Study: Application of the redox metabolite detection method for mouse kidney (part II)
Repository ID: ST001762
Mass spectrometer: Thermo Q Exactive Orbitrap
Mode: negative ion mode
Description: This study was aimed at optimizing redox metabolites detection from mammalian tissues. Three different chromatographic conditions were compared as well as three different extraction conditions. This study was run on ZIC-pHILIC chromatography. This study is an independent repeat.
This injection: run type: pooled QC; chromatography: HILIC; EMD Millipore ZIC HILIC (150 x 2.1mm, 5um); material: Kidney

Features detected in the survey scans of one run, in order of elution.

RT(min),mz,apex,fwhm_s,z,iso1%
15.08,122.968,5.1e5,19,-,-
15.08,114.934,4.1e5,6,-,-
15.08,95.980,2.4e5,37,-,-
15.08,220.936,8.9e4,57,-,-
15.08,216.854,7.7e4,60,-,-
15.13,156.921,1.1e5,207,-,-
15.16,91.022,6.4e5,25,-,-
15.21,143.108,8.2e5,6,-,-
15.23,138.911,2.0e5,181,-,-
15.23,182.010,7.7e4,179,-,-
15.26,99.926,9.3e4,43,-,-
15.28,74.994,1.3e5,412,-,-
15.33,100.986,8.4e5,27,-,-
15.33,143.108,7.8e5,9,-,-
15.33,122.968,5.5e5,21,-,-
15.36,129.019,3.1e5,54,1,8
15.36,334.896,8.7e4,113,-,-
15.41,90.971,5.1e5,25,-,-
15.41,194.940,8.2e4,12,-,-
15.43,94.993,3.7e5,31,-,-
15.48,100.986,7.9e5,7,-,-
15.48,96.977,1.7e5,13,-,-
15.48,109.041,8.5e4,6,-,-
15.53,290.894,7.9e4,22,-,-
15.56,143.108,8.0e5,12,-,-
15.56,135.971,1.7e5,117,-,-
15.63,222.915,3.8e5,306,-,-
15.68,96.970,3.1e5,154,-,-
15.73,240.871,1.5e5,33,-,-
15.76,143.108,7.4e5,9,-,-
15.76,96.977,1.5e5,25,-,-
15.78,91.022,6.4e5,25,-,-
15.78,155.108,9.1e4,57,-,-
15.81,94.993,4.3e5,18,-,-
15.83,121.029,5.1e5,91,-,-
15.86,100.986,8.0e5,7,-,-
15.88,91.022,6.3e5,25,-,-
15.88,99.926,7.9e4,46,-,-
15.93,76.970,3.1e5,133,-,-
15.96,143.108,7.8e5,7,-,-
